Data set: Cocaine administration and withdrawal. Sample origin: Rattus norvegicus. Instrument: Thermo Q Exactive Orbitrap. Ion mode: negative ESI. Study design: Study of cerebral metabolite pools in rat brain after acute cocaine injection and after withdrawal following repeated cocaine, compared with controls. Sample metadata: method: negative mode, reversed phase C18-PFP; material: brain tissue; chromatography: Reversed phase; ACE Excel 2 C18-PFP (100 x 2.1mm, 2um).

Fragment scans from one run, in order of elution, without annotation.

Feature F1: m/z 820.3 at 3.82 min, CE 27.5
487.3 13
702.7 8
724.2 10
769.7 8
775.7 100
798.3 10
802.0 14
804.2 8
807.8 28
808.7 14

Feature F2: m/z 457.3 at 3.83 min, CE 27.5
311.2 6
313.1 19
314.1 5
343.2 23
345.1 100
346.2 23
375.2 61
376.3 21
377.2 96
378.2 22

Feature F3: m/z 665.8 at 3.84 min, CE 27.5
472.2 2
487.5 3
620.2 2
627.9 5
628.8 2
632.5 100
649.0 4
650.1 2
652.1 8
653.3 3

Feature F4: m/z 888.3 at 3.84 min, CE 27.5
487.4 18
800.9 15
825.7 29
833.4 9
837.4 10
843.5 100
844.4 15
869.6 23
870.5 25
875.7 52

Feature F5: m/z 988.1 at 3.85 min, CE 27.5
728.7 38
756.7 32
764.0 57
764.6 83
792.5 74
793.2 84
850.3 17
875.9 70
876.6 100
887.7 31

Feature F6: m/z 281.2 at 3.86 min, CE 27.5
111.0 2
125.0 3
219.1 18
220.2 8
224.1 100
225.1 9
236.1 3
237.1 4
263.1 22
264.2 6

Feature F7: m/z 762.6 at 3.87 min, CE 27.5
731.9 9
736.8 11
739.7 43
742.5 12
743.5 7
744.3 32
747.0 100
747.9 25
750.4 19
751.4 19

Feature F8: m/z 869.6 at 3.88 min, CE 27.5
522.3 3
528.3 2
618.4 5
659.4 7
694.5 3
695.6 2
720.6 2
738.4 100
739.4 44
825.5 2

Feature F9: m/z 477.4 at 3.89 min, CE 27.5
314.1 4
343.4 3
391.2 100
392.2 20
415.4 70
416.3 20
433.3 2
458.2 3
459.3 49
460.4 11

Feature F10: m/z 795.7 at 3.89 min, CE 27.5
755.7 100
756.6 57
765.3 81
771.3 41
775.5 54
779.9 92
780.9 60
781.8 76
783.7 47
785.9 87

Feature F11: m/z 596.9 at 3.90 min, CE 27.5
423.5 7
556.2 3
563.6 6
573.9 6
577.3 4
578.5 29
580.3 8
581.3 14
584.8 25
585.9 100

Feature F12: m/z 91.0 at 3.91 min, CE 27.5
59.1 5
71.0 8
89.0 3
90.9 100

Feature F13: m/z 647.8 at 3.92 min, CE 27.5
599.6 15
606.9 43
608.0 18
613.8 21
614.5 39
628.4 25
629.3 13
631.1 80
635.4 100
636.0 57

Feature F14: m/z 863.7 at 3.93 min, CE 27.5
799.8 14
809.6 13
837.4 12
838.1 46
841.9 51
843.2 21
844.2 39
847.6 100
848.2 62
853.7 72

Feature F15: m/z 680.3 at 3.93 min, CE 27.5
423.6 3
661.7 11
662.5 2
664.8 2
669.3 100
670.2 5

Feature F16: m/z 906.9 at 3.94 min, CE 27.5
876.6 17
882.6 26
885.4 9
886.3 12
887.3 23
891.3 100
892.2 11
892.9 23
895.3 9
897.1 56

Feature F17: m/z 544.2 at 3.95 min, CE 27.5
431.9 2
500.1 2
523.4 30
525.6 8
529.2 100
530.1 3
531.9 90
532.8 2
534.4 24
535.2 3

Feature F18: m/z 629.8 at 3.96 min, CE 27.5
588.2 26
596.8 54
602.9 55
611.2 36
613.8 27
614.6 47
616.6 91
617.5 100
618.3 16
620.0 55

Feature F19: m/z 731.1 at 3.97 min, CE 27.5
640.9 6
660.9 14
668.1 58
668.9 30
675.7 100
676.6 33
687.0 13
688.1 6
715.9 7
719.2 12

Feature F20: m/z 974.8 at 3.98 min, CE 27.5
948.9 13
952.9 17
953.8 7
954.4 11
955.2 33
958.4 7
959.0 100
959.9 18
962.8 17
964.8 46

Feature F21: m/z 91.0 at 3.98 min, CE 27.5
59.0 6
71.0 7
89.0 4
91.0 100

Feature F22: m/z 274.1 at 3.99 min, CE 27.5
200.1 7
230.1 100
231.2 11
245.0 1

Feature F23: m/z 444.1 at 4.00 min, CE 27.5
128.0 14
180.9 10
225.0 11
314.2 31
315.2 44
382.2 11
400.2 100
401.4 18
426.3 65
427.3 22

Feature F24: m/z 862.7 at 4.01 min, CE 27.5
487.4 12
766.1 17
788.2 15
812.6 18
818.5 100
839.2 20
840.5 13
844.8 21
845.5 15
850.8 26

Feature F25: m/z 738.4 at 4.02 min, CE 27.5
664.3 35
688.5 36
693.7 87
715.6 80
718.9 43
720.1 51
721.0 36
723.5 50
726.7 100
728.6 69

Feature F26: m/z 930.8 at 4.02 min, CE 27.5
880.1 32
885.9 85
886.6 100
889.8 90
890.8 28
908.6 36
912.4 70
913.5 24
914.6 30
918.6 67

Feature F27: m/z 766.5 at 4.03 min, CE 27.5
725.9 47
735.7 58
736.3 41
741.4 56
742.2 43
745.8 41
750.5 53
751.3 36
751.9 100
756.3 96

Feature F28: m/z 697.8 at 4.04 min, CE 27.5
473.4 1
487.2 4
488.1 5
543.3 2
553.5 2
660.1 4
664.5 100
677.9 2
681.3 2
684.3 16

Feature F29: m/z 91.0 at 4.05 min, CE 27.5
58.8 5
71.0 7
88.9 3
90.9 100

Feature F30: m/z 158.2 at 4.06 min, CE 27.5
73.0 1
86.0 1
112.0 1
113.0 1
114.1 1
117.0 1
127.1 1
129.0 1
140.2 1
158.2 100

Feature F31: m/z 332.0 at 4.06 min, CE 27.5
119.9 3
167.2 3
211.1 17
245.1 100
246.3 2
287.0 4
288.1 1
289.0 2
313.3 2
314.3 2

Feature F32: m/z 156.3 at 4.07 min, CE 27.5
85.1 1
97.1 1
101.0 1
111.1 1
115.0 1
126.9 1
137.1 1
139.1 1
156.3 100

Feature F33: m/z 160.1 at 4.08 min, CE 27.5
159.2 100
160.1 9

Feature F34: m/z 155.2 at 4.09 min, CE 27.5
110.9 2
112.0 1
122.0 1
125.1 1
125.9 1
136.9 3
155.1 100

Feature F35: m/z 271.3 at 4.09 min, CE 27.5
112.0 1
209.2 87
210.2 11
226.2 2
227.3 2
253.1 100
254.3 15

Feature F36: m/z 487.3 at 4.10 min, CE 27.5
167.1 10
253.1 5
357.4 7
389.7 5
412.6 9
442.3 6
449.2 6
459.1 9
469.2 100
470.3 12

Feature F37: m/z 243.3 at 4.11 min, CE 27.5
78.9 100
198.0 2
225.2 2

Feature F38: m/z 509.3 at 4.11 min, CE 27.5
389.3 24
390.3 6
447.3 2
473.2 15
474.3 5
491.2 100
492.2 30
509.2 3

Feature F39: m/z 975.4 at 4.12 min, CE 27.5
487.3 100
549.3 1
567.2 37

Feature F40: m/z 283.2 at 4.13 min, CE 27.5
221.1 100
222.2 13
239.2 1
265.2 67
266.3 9

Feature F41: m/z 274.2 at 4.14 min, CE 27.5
200.0 100
201.2 2

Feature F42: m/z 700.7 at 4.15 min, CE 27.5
670.3 3
676.2 75
680.2 12
686.0 100
686.9 12
689.1 1
690.5 3

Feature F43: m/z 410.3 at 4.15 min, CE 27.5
128.0 16
281.1 82
282.3 13
305.2 4
365.4 2
366.2 11
367.3 3
392.2 100
393.3 18
401.3 1

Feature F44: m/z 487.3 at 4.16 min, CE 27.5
406.9 36
408.2 28
424.8 38
443.1 43
444.3 100
455.3 30
456.1 25
468.1 71
469.1 72
470.3 45

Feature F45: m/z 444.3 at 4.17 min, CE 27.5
127.9 34
145.9 35
271.2 18
314.2 19
315.2 54
316.3 11
400.2 52
401.4 12
426.2 100
427.3 18

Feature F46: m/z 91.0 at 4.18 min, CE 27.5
58.9 4
70.9 8
74.9 1
89.0 4
90.9 100

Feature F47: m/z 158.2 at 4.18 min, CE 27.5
97.0 2
101.0 1
112.0 8
112.9 3
114.1 1
115.1 1
129.8 1
139.0 3
141.0 2
158.1 100

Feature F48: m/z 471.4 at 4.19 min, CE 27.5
339.3 13
352.3 41
356.4 27
396.3 100
397.4 25
409.4 41
410.4 12
427.4 50
453.3 42
454.4 13

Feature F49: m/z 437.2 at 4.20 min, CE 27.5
160.0 9
202.0 2
262.1 3
304.1 100
305.1 14
392.2 2
393.1 1
418.2 2
419.1 3
420.2 1

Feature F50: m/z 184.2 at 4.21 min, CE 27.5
89.0 64
92.1 14
101.3 12
114.9 14
139.1 100
141.0 38
153.1 13
165.0 65
166.0 10
167.1 13

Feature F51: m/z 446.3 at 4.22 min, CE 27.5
128.0 21
146.0 7
273.3 28
274.3 6
317.2 12
402.3 41
403.3 11
427.3 8
428.2 100
429.2 25

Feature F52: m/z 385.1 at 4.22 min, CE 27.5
305.1 100
306.2 17
341.0 2
365.9 1
366.6 2

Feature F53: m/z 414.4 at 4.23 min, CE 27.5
321.3 16
339.2 88
340.3 18
352.3 55
353.3 13
357.3 13
370.4 46
371.3 9
396.3 100
397.3 29

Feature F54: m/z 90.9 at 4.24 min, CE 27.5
58.9 4
70.9 6
89.0 4
90.9 100

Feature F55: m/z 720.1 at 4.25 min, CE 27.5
497.4 2
613.3 1
676.2 30
687.3 1
690.8 100
700.9 2
701.8 2
703.3 2
705.3 68
706.2 4

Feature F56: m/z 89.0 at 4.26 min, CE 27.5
88.9 100

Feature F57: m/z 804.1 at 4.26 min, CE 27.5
763.1 21
763.8 33
773.1 16
773.8 28
779.4 69
780.3 14
783.8 40
787.8 14
789.4 100
793.9 29

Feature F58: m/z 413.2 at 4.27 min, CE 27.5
294.1 8
321.2 17
326.1 7
339.3 100
352.3 28
357.4 8
368.9 9
370.3 24
395.1 16
396.4 57

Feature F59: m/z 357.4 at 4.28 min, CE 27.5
277.3 14
278.3 4
295.0 1
312.4 2
313.3 1
321.2 21
322.3 4
339.2 100
340.3 20

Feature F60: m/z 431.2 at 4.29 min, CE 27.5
159.9 100
161.0 15
288.1 8
304.1 32
342.9 5
368.0 7
386.1 5
387.1 8
413.3 14
414.3 7
